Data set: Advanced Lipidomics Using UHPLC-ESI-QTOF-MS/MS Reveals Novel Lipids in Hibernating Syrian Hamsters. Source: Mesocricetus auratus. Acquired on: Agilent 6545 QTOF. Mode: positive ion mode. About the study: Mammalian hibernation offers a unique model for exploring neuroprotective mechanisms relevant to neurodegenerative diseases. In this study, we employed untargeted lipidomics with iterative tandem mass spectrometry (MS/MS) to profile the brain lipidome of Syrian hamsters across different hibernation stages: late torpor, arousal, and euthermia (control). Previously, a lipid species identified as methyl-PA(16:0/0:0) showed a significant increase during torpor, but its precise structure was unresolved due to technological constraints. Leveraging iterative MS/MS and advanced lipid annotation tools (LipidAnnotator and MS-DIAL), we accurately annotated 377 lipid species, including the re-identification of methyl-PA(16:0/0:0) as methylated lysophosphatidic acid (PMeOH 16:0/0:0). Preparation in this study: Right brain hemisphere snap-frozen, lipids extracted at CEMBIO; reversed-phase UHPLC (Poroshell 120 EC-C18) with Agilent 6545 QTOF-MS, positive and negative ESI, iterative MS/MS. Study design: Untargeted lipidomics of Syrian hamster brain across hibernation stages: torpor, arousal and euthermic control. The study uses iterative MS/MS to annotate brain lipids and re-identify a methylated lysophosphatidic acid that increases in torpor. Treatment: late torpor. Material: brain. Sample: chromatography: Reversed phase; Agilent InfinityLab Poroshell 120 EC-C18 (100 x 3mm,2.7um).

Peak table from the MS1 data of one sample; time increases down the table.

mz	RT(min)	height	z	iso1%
427.386	6.01	6.5e2	-	-
679.510	6.01	6.1e2	-	-
903.496	6.03	5.0e3	1	51
876.559	6.03	2.0e3	1	46
985.500	6.03	1.1e3	1	73
1091.444	6.03	9.8e2	1	65
562.566	6.03	8.9e2	-	-
623.503	6.05	2.6e3	1	47
812.543	6.05	1.8e3	1	53
817.498	6.05	1.6e3	1	41
795.518	6.05	1.1e3	1	63
839.481	6.05	8.0e2	-	-
126.127	6.05	6.4e2	-	-
566.526	6.06	1.4e3	1	45
425.366	6.06	1.2e3	-	-
508.467	6.06	6.7e2	-	-
549.488	6.08	1.9e3	1	39
697.251	6.08	9.4e2	-	-
517.429	6.08	7.9e2	-	-
558.452	6.08	7.8e2	-	-
652.411	6.08	5.7e2	-	-
656.226	6.10	2.6e3	1	66
110.096	6.11	3.0e3	-	-
776.576	6.11	8.6e2	-	-
662.512	6.11	7.6e2	-	-
467.420	6.11	6.5e2	-	-
778.539	6.11	6.2e2	-	-
178.124	6.13	9.7e2	-	-
272.259	6.13	7.2e2	-	-
386.382	6.13	6.3e2	-	-
701.559	6.15	3.8e3	1	43
902.574	6.15	2.4e3	1	59
516.426	6.15	2.1e3	-	-
557.450	6.15	1.9e3	-	-
1117.458	6.15	8.4e2	1	49
971.500	6.15	6.5e2	-	-
865.496	6.15	6.1e2	-	-
929.511	6.16	4.3e3	1	45
649.518	6.16	2.1e3	1	44
838.558	6.16	1.9e3	1	44
